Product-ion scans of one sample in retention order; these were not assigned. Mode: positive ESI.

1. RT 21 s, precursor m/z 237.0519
88.9769, 57; 88.9941, 196; 104.9919, 340; 163.0143, 421; 164.0098, 13; 237.0513, 999

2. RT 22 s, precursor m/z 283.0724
187.0275, 13; 192.0553, 50; 219.0732, 141; 255.0472, 10; 257.0168, 9; 265.1227, 12; 283.0734, 999

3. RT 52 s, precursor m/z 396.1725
253.9344, 9; 342.2289, 9; 355.8489, 7; 372.1011, 14; 380.1351, 5; 396.1733, 999

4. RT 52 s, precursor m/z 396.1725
88.0475, 12; 98.0565, 11; 101.0342, 8; 139.0847, 9; 140.0694, 11; 206.0043, 14; 268.0522, 13; 285.0652, 10; 286.0707, 23; 290.9317, 18; 304.1549, 8; 311.0813, 20; 312.0509, 31; 326.8706, 12; 328.0649, 103; 330.0486, 17; 331.4100, 10; 353.1249, 15; 354.0883, 35; 355.0868, 9; 358.0636, 7; 372.0946, 103; 373.1032, 21; 373.8449, 8; 378.1552, 22; 381.0963, 18; 381.1906, 15; 396.1728, 999

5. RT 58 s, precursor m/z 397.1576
70.0634, 261; 81.0349, 103; 140.0265, 94; 160.1071, 421; 164.0549, 53; 174.0382, 134; 180.0569, 122; 186.0863, 234; 206.9916, 189; 211.1019, 202; 215.0243, 377; 223.0721, 184; 243.0287, 76; 247.1132, 178; 260.0361, 185; 264.0981, 110; 265.0316, 122; 267.0177, 52; 267.1016, 144; 273.1140, 76; 279.1246, 269; 299.0800, 92; 331.7898, 86; 361.1560, 147; 366.2081, 139; 379.1401, 300; 380.1355, 135; 397.1545, 999

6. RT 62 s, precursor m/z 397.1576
139.1045, 214; 161.0800, 253; 233.1425, 165; 241.0911, 690; 266.0662, 147; 283.2326, 322; 306.0740, 503; 311.0251, 228; 316.0361, 560; 354.1238, 999; 379.1319, 780; 379.8653, 503; 381.1671, 165; 395.0897, 279; 395.2969, 308

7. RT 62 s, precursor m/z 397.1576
135.0682, 161; 136.0605, 338; 142.0934, 179; 155.0247, 254; 196.0443, 999; 208.0461, 707; 233.1937, 167; 236.9383, 139; 249.0331, 140; 253.1417, 264; 281.0778, 133; 283.1337, 263; 284.1302, 425; 309.0887, 232; 311.1158, 332; 311.1461, 167; 324.1111, 387; 329.0939, 372; 331.1717, 339; 333.0749, 346; 338.1232, 214; 345.1279, 313; 346.1936, 229; 354.1211, 180; 365.1107, 282; 366.1879, 754; 379.1387, 661; 380.7284, 119

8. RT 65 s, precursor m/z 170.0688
56.9944, 150; 58.0139, 457; 69.0259, 448; 71.0082, 218; 86.0305, 999; 87.0327, 213; 115.0194, 306; 124.0294, 203; 125.0320, 83; 126.0968, 144; 127.0198, 69; 130.0145, 209; 131.0380, 270; 136.0049, 343; 142.0104, 297; 142.0424, 82; 143.0126, 368; 144.0277, 194; 144.0439, 140; 152.0693, 113; 153.0241, 268; 154.0393, 177

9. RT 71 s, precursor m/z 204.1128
51.0245, 132; 67.0512, 110; 70.0622, 107; 74.9703, 179; 94.0229, 136; 96.0422, 160; 104.0502, 105; 107.0840, 342; 108.0380, 114; 118.0615, 157; 131.0569, 398; 136.0693, 233; 144.0414, 138; 145.0746, 155; 145.1012, 169; 148.0649, 264; 149.9624, 97; 151.9630, 126; 161.0672, 999; 162.0773, 231; 163.0838, 899; 164.0902, 329; 165.0904, 169; 187.0778, 97; 188.0752, 118; 189.0869, 939; 190.0887, 259; 204.1102, 746

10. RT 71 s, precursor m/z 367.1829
58.0263, 70; 67.0536, 151; 68.0484, 255; 69.0309, 999; 70.0626, 329; 94.0628, 132; 112.0685, 178; 114.0533, 54; 120.0810, 112; 123.0422, 59; 132.0377, 66; 155.0017, 107; 158.9849, 42; 165.1001, 57; 180.0742, 159; 194.1518, 90; 207.1155, 126; 219.7623, 40; 229.1243, 166; 242.0716, 112; 246.9658, 115; 251.1554, 46; 268.1587, 57; 367.1817, 83

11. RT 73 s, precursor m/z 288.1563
81.0772, 133; 109.0756, 102; 110.0400, 174; 122.0574, 120; 203.1161, 117; 229.0993, 168; 244.0904, 80; 244.1391, 236; 247.1794, 196; 257.0861, 84; 258.0831, 313; 268.0818, 119; 288.1545, 999

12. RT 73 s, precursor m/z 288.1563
69.0464, 615; 92.0479, 561; 94.0649, 501; 95.9730, 800; 95.9937, 54; 116.8617, 95; 118.0533, 804; 120.0789, 163; 131.0899, 272; 132.0425, 166; 134.0626, 236; 149.0952, 999; 150.0038, 555; 163.0582, 636; 163.0905, 293; 173.0928, 279; 183.0779, 223; 220.0730, 291; 247.0843, 99

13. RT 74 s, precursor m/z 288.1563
102.0557, 28; 131.0465, 38; 132.0794, 50; 160.1224, 65; 171.1187, 27; 191.1066, 23; 203.0368, 18; 243.0966, 9; 249.1177, 28; 270.1411, 54; 273.3378, 11; 276.9969, 83; 288.1554, 999

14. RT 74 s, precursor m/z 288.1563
100.0734, 229; 102.0553, 26; 135.0858, 125; 136.0722, 235; 142.0482, 85; 142.0919, 242; 145.0975, 122; 148.0741, 125; 150.0901, 29; 159.0793, 58; 171.1187, 135; 183.0950, 124; 202.0829, 219; 228.0987, 250; 229.0953, 75; 232.9768, 103; 243.9708, 37; 245.0683, 118; 254.0647, 81; 257.0995, 84; 261.1522, 150; 261.1692, 93; 262.1252, 190; 270.1003, 34; 275.1229, 87; 288.1559, 999

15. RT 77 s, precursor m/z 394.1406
70.0352, 343; 72.0517, 374; 83.9453, 291; 86.0636, 311; 119.0501, 101; 130.0300, 30; 151.0082, 263; 171.0223, 215; 172.0219, 273; 173.0113, 205; 224.0597, 125; 283.1049, 256; 293.0144, 48; 300.9981, 68; 301.0797, 999; 302.0905, 283; 302.9631, 38; 379.1935, 213

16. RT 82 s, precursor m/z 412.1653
83.9986, 37; 181.9869, 48; 240.0278, 47; 266.0515, 999; 267.0488, 100; 267.0600, 71; 268.0446, 84; 394.8679, 65; 397.1510, 41

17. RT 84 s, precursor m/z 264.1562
95.0227, 33; 120.0125, 63; 121.0488, 30; 140.0164, 42; 154.0148, 51; 162.0465, 43; 163.0164, 32; 166.0312, 86; 181.9928, 47; 187.0111, 51; 191.9646, 42; 213.0715, 63; 231.0265, 55; 246.0912, 999; 247.0932, 124; 248.0334, 53; 248.1017, 61

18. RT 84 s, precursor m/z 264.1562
95.9965, 312; 124.0116, 74; 135.9856, 89; 139.0440, 105; 143.9810, 87; 144.0304, 66; 145.9697, 56; 146.0277, 55; 150.0364, 81; 152.9583, 73; 160.0189, 56; 163.0605, 74; 174.0909, 54; 177.0224, 59; 181.0676, 52; 181.9913, 100; 190.0632, 55; 192.9919, 76; 194.0510, 77; 205.0871, 69; 221.1124, 63; 222.0754, 94; 230.0952, 48; 246.0906, 999; 247.0935, 185; 248.0958, 48; 248.1257, 76; 250.9113, 102

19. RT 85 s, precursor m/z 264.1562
62.9374, 114; 68.0071, 184; 74.9831, 999; 75.9858, 347; 81.0219, 113; 86.9989, 180; 96.0020, 160; 97.0165, 155; 99.0295, 81; 123.9700, 173; 125.9761, 92; 135.0700, 100; 138.9838, 136; 138.9995, 145; 139.0780, 109; 145.9507, 93; 147.0097, 214; 147.0233, 227; 150.0135, 73; 151.0581, 93; 162.0324, 131; 163.0308, 118; 190.0659, 186; 205.0078, 212; 208.9310, 123; 212.0936, 85; 246.0892, 759; 247.0916, 152

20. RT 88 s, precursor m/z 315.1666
55.0448, 999; 67.0459, 447; 79.0443, 533; 85.0937, 303; 85.9976, 314; 92.9878, 446; 93.0577, 542; 95.0724, 853; 96.0308, 822; 96.0732, 482; 106.0505, 445; 116.0913, 484; 119.0481, 344; 121.0531, 416; 121.0728, 582; 122.9908, 425; 133.0390, 947; 144.0679, 646; 148.0661, 625; 156.0657, 550; 157.0769, 264; 160.9934, 552; 175.1010, 352; 192.9765, 360; 200.9855, 663; 206.0851, 543; 224.0737, 235; 228.0766, 266

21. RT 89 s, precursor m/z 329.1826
55.0062, 363; 55.0445, 447; 82.0550, 237; 86.0879, 624; 91.0403, 835; 101.0456, 463; 103.0471, 999; 105.0558, 557; 107.0710, 287; 120.0313, 605; 120.0668, 583; 132.0310, 356; 134.0627, 591; 147.0706, 394; 155.0724, 511; 159.0506, 518; 161.0548, 434; 171.0430, 314; 173.0885, 237; 195.0347, 393; 197.0313, 309; 199.1205, 385; 206.0676, 446; 226.0819, 278; 232.0256, 392; 237.1200, 590; 244.1529, 434; 257.1152, 421

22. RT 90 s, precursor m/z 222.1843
52.9989, 199; 53.9933, 246; 60.0370, 273; 69.0258, 364; 83.0390, 331; 83.9971, 922; 87.0490, 164; 95.0268, 293; 97.0169, 127; 98.0119, 261; 107.0365, 326; 109.0508, 310; 110.0116, 650; 111.0136, 256; 112.0349, 262; 121.0129, 128; 123.0317, 203; 123.9926, 183; 124.0203, 144; 138.0393, 999; 139.0568, 173; 140.0568, 114; 149.0392, 312; 163.0907, 181; 180.0912, 262; 194.1347, 387; 205.1061, 118; 207.0784, 142

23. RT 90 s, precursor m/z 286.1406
104.0073, 999; 105.9794, 931; 116.9975, 157; 120.0389, 239; 126.0338, 315; 143.0614, 662; 145.1854, 293; 148.0396, 419; 163.0603, 281; 174.0687, 170; 175.9851, 664; 189.0738, 294; 192.9978, 128; 199.0073, 782; 200.0855, 280; 229.0631, 586; 242.0915, 429; 243.0420, 266; 244.0036, 640; 245.1073, 348; 251.0821, 359; 253.9829, 400; 262.7873, 154; 268.0956, 525; 270.0472, 481; 272.1072, 287

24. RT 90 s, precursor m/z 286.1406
76.9517, 368; 97.9418, 970; 121.9785, 353; 140.0159, 613; 145.0473, 607; 150.0351, 589; 163.0322, 799; 164.0031, 200; 167.9682, 999; 172.9517, 335; 188.9884, 413; 191.0622, 462; 196.0298, 353; 198.9977, 513; 199.0840, 452; 212.0479, 440; 220.0585, 236; 227.0697, 220; 228.0052, 217; 229.0249, 899; 239.0511, 489; 243.0907, 318; 258.0717, 214; 267.9384, 827; 269.9434, 292; 270.0463, 243; 270.0858, 223; 271.0925, 322

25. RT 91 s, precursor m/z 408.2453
95.9964, 162; 99.0673, 149; 129.9962, 91; 140.0174, 127; 163.0572, 110; 169.0090, 88; 196.0342, 430; 218.0990, 149; 243.0968, 310; 249.0990, 299; 260.1042, 97; 271.0592, 102; 285.1160, 298; 288.0392, 153; 295.1100, 999; 324.0860, 323; 337.0901, 321; 345.0591, 267; 366.1137, 75; 366.9108, 129; 391.1146, 228; 391.1693, 86; 391.1945, 143; 393.1826, 189; 394.1502, 109

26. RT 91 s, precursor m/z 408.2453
130.0010, 80; 137.0065, 109; 140.0140, 113; 170.0090, 93; 182.0698, 44; 207.0678, 38; 208.0253, 36; 216.0909, 43; 232.0838, 37; 249.1056, 39; 251.0666, 50; 268.0459, 39; 271.0594, 86; 274.1338, 39; 277.0990, 46; 277.1143, 37; 285.0963, 56; 290.1269, 37; 294.1279, 47; 295.1111, 999; 296.1167, 115; 312.0403, 41; 315.0158, 36; 330.1568, 61; 349.1210, 50; 351.1243, 39; 365.1328, 43; 390.1853, 54

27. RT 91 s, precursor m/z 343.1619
60.0046, 629; 88.0500, 423; 135.0390, 290; 138.0574, 208; 149.0386, 252; 151.0377, 382; 160.0110, 225; 160.0421, 585; 183.0610, 217; 186.0344, 837; 193.0380, 224; 198.0772, 318; 212.0882, 224; 220.0221, 228; 229.1339, 280; 231.0365, 218; 243.0557, 999; 245.0654, 212; 248.0828, 355; 253.0805, 312; 256.9960, 299; 257.1129, 349; 282.1126, 479; 309.1894, 229; 311.1294, 253; 315.2135, 209; 327.1605, 227; 327.2017, 226

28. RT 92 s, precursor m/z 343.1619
57.0285, 512; 60.0016, 463; 67.0123, 999; 72.0377, 389; 91.0075, 390; 94.0232, 372; 109.0246, 632; 109.0527, 384; 114.0449, 467; 119.9800, 665; 123.0028, 406; 123.0677, 475; 129.0163, 566; 130.0119, 430; 130.0267, 480; 145.0223, 689; 157.0459, 827; 159.0201, 387; 168.0224, 696; 173.0170, 445; 181.0044, 710; 192.0293, 374; 196.0413, 679; 197.0802, 376; 198.0423, 610; 205.0424, 624; 238.0880, 479; 248.0247, 396

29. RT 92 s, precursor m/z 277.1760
56.0169, 416; 71.0051, 786; 97.0199, 637; 110.9994, 850; 114.9896, 632; 118.0176, 476; 120.0301, 980; 121.0219, 643; 130.0164, 999; 133.0038, 315; 149.0311, 400; 159.9832, 366; 164.0075, 346; 164.0402, 403; 171.0617, 632; 200.0131, 418; 214.0638, 568; 219.9721, 513; 221.0595, 312; 233.0705, 540; 235.0501, 487; 235.1136, 628; 236.1172, 597; 244.0948, 422; 259.0275, 316; 260.1025, 723; 261.1035, 663; 263.1089, 931

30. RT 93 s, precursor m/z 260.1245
84.0006, 450; 95.0185, 547; 108.0315, 797; 109.0500, 547; 120.0315, 807; 134.0432, 885; 174.0700, 939; 179.0306, 999; 181.0454, 773; 199.0594, 309; 202.0481, 878; 215.0854, 768; 217.0320, 493; 218.0573, 808; 218.0937, 276; 220.0532, 536; 229.0353, 447; 242.1154, 114; 245.0082, 328

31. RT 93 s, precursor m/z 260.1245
54.9753, 660; 57.0279, 389; 59.0307, 862; 68.0078, 636; 80.0030, 275; 82.0189, 506; 87.0186, 481; 91.0076, 636; 103.0038, 330; 105.0211, 295; 106.9847, 285; 109.0248, 506; 116.0188, 330; 120.0295, 999; 121.0187, 500; 123.0354, 389; 130.0168, 517; 136.0106, 499; 137.0176, 532; 138.0229, 506; 141.0136, 526; 148.0185, 757; 161.0175, 883; 170.0252, 287; 179.0243, 447; 181.0350, 599; 187.0231, 464; 201.0310, 504

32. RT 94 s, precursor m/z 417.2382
86.0936, 21; 153.1234, 76; 161.0682, 47; 163.0811, 36; 175.0837, 446; 176.0918, 29; 177.0654, 42; 177.1026, 27; 203.0800, 37; 204.0855, 93; 205.0964, 27; 215.0735, 19; 230.0970, 33; 231.0733, 148; 232.0768, 26; 325.1726, 23; 349.0773, 23; 357.2140, 23; 367.2042, 24; 381.2072, 28; 385.2113, 36; 399.2220, 150; 400.2247, 41; 400.2661, 27; 401.2285, 20; 402.2636, 20; 403.1945, 22; 417.2351, 999

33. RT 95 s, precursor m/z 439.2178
69.0674, 13; 160.0275, 14; 200.0443, 15; 203.1176, 18; 210.0706, 20; 239.1582, 12; 241.1142, 23; 255.0880, 15; 263.1561, 16; 269.1397, 23; 324.0367, 13; 328.1812, 24; 342.1758, 18; 348.1502, 16; 366.1278, 13; 374.2459, 12; 382.2137, 13; 406.2055, 12; 407.2924, 18; 410.1503, 16; 413.2531, 14; 421.1711, 15; 421.2421, 27; 422.2226, 13; 423.2326, 15; 424.2157, 28; 425.3125, 55; 439.2167, 999

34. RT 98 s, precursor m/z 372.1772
205.0997, 29; 209.0890, 37; 231.1575, 36; 239.0222, 23; 254.2026, 15; 261.1245, 23; 286.1052, 12; 298.1195, 31; 315.1494, 27; 329.1889, 35; 330.1975, 11; 331.2486, 21; 354.2239, 12; 357.1768, 37; 357.2396, 5; 357.2621, 18; 372.1755, 999

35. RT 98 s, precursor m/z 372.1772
98.0357, 53; 146.0477, 48; 147.0535, 68; 156.0765, 44; 170.0928, 45; 177.0490, 43; 182.0915, 77; 186.1292, 70; 196.1117, 103; 198.0848, 36; 209.0900, 79; 217.0620, 35; 223.2263, 46; 243.1606, 46; 247.1126, 50; 257.1619, 104; 265.1174, 62; 275.1388, 76; 283.1735, 67; 283.1880, 69; 290.1681, 48; 301.1476, 67; 305.1859, 99; 332.2268, 40; 336.1230, 43; 337.1524, 95; 356.1704, 48; 372.1769, 999

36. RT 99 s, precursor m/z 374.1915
109.0955, 34; 121.0982, 14; 139.1449, 30; 149.1283, 24; 161.1274, 20; 164.0491, 28; 171.1030, 12; 183.1127, 25; 198.1283, 8; 207.1456, 21; 223.0572, 14; 225.1157, 10; 228.1322, 52; 234.1177, 11; 257.1655, 22; 258.1635, 44; 301.0595, 22; 327.2325, 9; 331.1625, 22; 338.1557, 9; 341.1770, 23; 348.2256, 55; 348.3929, 9; 356.0367, 14; 357.2256, 11; 358.1751, 14; 358.2054, 22; 374.1924, 999

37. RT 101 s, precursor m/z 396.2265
58.0621, 17; 134.0598, 12; 148.0793, 24; 150.0545, 17; 150.0862, 28; 151.0921, 23; 152.0450, 22; 153.0298, 16; 154.0790, 18; 164.0675, 12; 164.0901, 18; 165.0617, 185; 166.0658, 25; 166.0864, 15; 167.0780, 65; 198.1038, 15; 245.0679, 34; 275.1368, 13; 296.1331, 13; 297.1212, 41; 314.1465, 292; 314.1915, 13; 315.1551, 41; 364.2013, 27; 368.2260, 13; 378.2143, 14; 380.2063, 17; 396.2249, 999

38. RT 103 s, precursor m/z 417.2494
80.0478, 139; 83.0847, 66; 169.0951, 71; 179.1364, 131; 197.0714, 128; 211.1267, 99; 217.0518, 71; 230.1690, 83; 265.1441, 77; 283.1775, 260; 299.1634, 102; 329.2170, 216; 355.2672, 59; 371.2306, 119; 376.1915, 138; 386.2470, 88; 389.2306, 248; 389.2486, 130; 393.1117, 75; 399.1355, 88; 399.2245, 999; 400.1569, 115; 400.1857, 73; 400.2175, 338; 401.1532, 82; 401.2334, 70; 402.2058, 109; 403.2162, 75

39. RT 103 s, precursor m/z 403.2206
81.0641, 94; 95.0437, 138; 107.0820, 156; 161.0641, 227; 161.0860, 105; 187.0431, 116; 191.0799, 93; 201.0626, 254; 202.0905, 154; 208.1068, 77; 208.1544, 73; 214.0731, 216; 215.0736, 154; 221.0821, 107; 226.1221, 72; 235.1401, 76; 269.0809, 90; 276.1510, 108; 281.1599, 78; 320.1247, 81; 328.2382, 70; 334.1537, 109; 341.2146, 144; 367.1952, 999; 368.1942, 198; 369.2233, 87; 385.2071, 235; 386.2165, 176

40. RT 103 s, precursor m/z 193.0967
69.0691, 96; 82.0512, 35; 89.0570, 38; 92.0470, 55; 95.0601, 47; 104.0632, 35; 107.0830, 38; 120.0804, 170; 121.0842, 72; 123.0522, 67; 124.1091, 36; 130.0627, 73; 131.0622, 77; 133.0542, 191; 137.0663, 38; 138.1292, 39; 139.0733, 42; 148.0735, 685; 149.0803, 186; 151.0539, 37; 151.0902, 38; 163.0884, 39; 164.0652, 35; 165.1005, 48; 168.0762, 40; 175.0890, 90; 177.0596, 34; 193.0933, 999

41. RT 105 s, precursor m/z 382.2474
132.9033, 50; 145.0351, 155; 206.0821, 105; 230.1277, 54; 269.1671, 131; 273.1817, 53; 274.1830, 65; 279.1349, 58; 299.0871, 113; 306.1797, 57; 307.1901, 999; 308.1929, 171; 308.8755, 89; 315.1466, 52; 336.1473, 69; 340.2152, 107; 340.9868, 49; 341.1514, 72; 349.2012, 49; 350.1989, 597; 351.2041, 143; 352.1763, 60; 354.1910, 86; 364.1706, 74; 365.1578, 127; 367.1682, 277; 368.1812, 60; 378.2974, 59

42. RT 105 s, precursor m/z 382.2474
112.0166, 67; 123.0950, 31; 135.0269, 38; 190.0402, 37; 195.0701, 35; 214.0471, 36; 307.1905, 999; 308.1935, 385; 333.1691, 50; 334.1714, 36; 337.2037, 31; 340.2159, 83; 350.2020, 285; 351.1990, 94; 352.2043, 41; 366.1942, 81

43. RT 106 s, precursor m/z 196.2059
107.0449, 7; 129.0396, 27; 143.0840, 8; 158.0675, 13; 169.1010, 13; 181.1009, 17; 184.0770, 8; 196.2034, 999

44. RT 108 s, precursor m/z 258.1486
57.0285, 88; 95.9960, 53; 106.0269, 87; 119.0336, 49; 124.0238, 66; 133.0124, 310; 145.0497, 53; 149.0437, 114; 150.0385, 999; 151.0420, 165; 159.9226, 90; 161.0470, 155; 172.9034, 268; 174.8953, 201; 175.0596, 57; 186.0336, 55; 197.0764, 86; 198.0435, 112; 198.0811, 54; 199.0557, 74; 203.0503, 127; 213.0827, 118; 231.0980, 54; 231.9595, 75; 240.0849, 325; 241.0869, 79; 242.0614, 51; 242.0973, 149

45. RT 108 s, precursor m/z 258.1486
54.9794, 335; 57.0286, 633; 82.0171, 174; 92.0099, 258; 95.9952, 666; 96.9987, 216; 105.0220, 999; 107.0356, 423; 110.0073, 511; 118.0210, 197; 119.0355, 435; 133.0142, 807; 135.0297, 235; 135.0671, 440; 148.0204, 175; 150.0390, 756; 161.0409, 399; 162.0494, 235; 171.0563, 265; 174.8986, 457; 175.0556, 282; 195.0654, 255; 199.0613, 378; 212.0806, 215; 213.0822, 219; 214.0330, 280; 230.0929, 217; 240.0831, 425

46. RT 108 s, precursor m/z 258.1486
55.0174, 133; 66.9961, 140; 79.0093, 343; 80.0042, 325; 81.0058, 90; 91.0071, 450; 92.0072, 190; 93.0122, 294; 95.9942, 273; 96.0341, 127; 105.0200, 999; 106.0271, 137; 108.0311, 198; 116.9494, 156; 117.0201, 109; 120.0301, 99; 131.0335, 182; 133.0087, 227; 141.0191, 109; 142.0252, 143; 143.0325, 101; 150.0370, 149; 155.0344, 255; 157.0457, 117; 172.0574, 114; 172.9081, 146; 174.0332, 98; 191.0305, 98

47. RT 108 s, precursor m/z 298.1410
93.0083, 335; 109.0494, 159; 118.9863, 363; 133.9902, 440; 135.0413, 220; 172.0482, 88; 174.0643, 299; 190.0437, 334; 191.0226, 61; 192.0564, 259; 203.0267, 345; 211.8237, 188; 212.0874, 181; 226.0472, 257; 228.0917, 217; 244.0623, 172; 253.1086, 207; 256.0744, 217; 256.1099, 999; 257.1076, 624; 282.1859, 74; 284.1604, 32; 296.3239, 169

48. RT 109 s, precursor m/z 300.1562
57.0603, 121; 89.0277, 464; 89.0497, 94; 95.0431, 240; 97.0869, 133; 101.0114, 252; 107.0583, 282; 110.0935, 370; 119.0246, 999; 120.0253, 388; 121.0521, 148; 132.0569, 234; 133.0663, 189; 159.0799, 122; 164.9122, 64; 166.0125, 308; 167.0251, 74; 187.0737, 189; 188.0907, 525; 214.0551, 184; 217.1263, 103; 221.0676, 90; 227.1393, 343; 231.0962, 148; 232.0711, 55; 256.1522, 234; 260.1468, 51; 275.1363, 116

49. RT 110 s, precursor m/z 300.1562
55.0110, 290; 89.0191, 164; 111.0128, 656; 118.9863, 520; 133.0209, 342; 148.0090, 191; 153.0457, 349; 159.0576, 201; 166.0238, 539; 187.0417, 999; 187.0587, 179; 188.0430, 323; 201.0800, 259; 232.0164, 579; 233.0256, 317; 254.1318, 464; 275.1555, 776

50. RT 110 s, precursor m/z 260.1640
79.0098, 321; 80.0035, 194; 81.9811, 315; 93.0266, 490; 94.0206, 688; 95.9990, 999; 107.0357, 264; 122.0086, 650; 123.0676, 302; 123.9857, 191; 124.0258, 231; 135.0656, 703; 136.0245, 330; 137.0867, 222; 145.0457, 438; 146.9008, 383; 149.0539, 192; 159.0317, 255; 160.0235, 215; 162.0389, 221; 171.0699, 249; 173.0760, 567; 174.9700, 204; 175.0974, 203; 187.0442, 237; 187.0913, 226; 200.0815, 207; 242.1021, 195

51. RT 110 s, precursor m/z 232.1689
69.0257, 324; 80.0036, 538; 81.0238, 443; 83.9965, 536; 94.0174, 204; 95.0409, 411; 95.9981, 705; 96.9946, 382; 107.9983, 263; 110.0095, 491; 121.0511, 777; 123.0640, 184; 133.0100, 207; 135.0656, 999; 137.0786, 309; 148.0216, 190; 150.0353, 514; 159.0586, 252; 162.0372, 203; 173.0340, 187; 173.0773, 515; 176.0629, 233; 177.0900, 481; 188.1006, 234; 201.0658, 640; 204.1149, 390; 215.1060, 328; 225.0855, 327

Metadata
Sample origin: Antarctic bacteria
Instrument: Agilent QTOF
Preparation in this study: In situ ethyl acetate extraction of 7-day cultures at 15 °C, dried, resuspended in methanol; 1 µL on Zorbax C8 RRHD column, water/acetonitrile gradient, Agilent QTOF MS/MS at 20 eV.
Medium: CGA
Treatment: untreated control
Project: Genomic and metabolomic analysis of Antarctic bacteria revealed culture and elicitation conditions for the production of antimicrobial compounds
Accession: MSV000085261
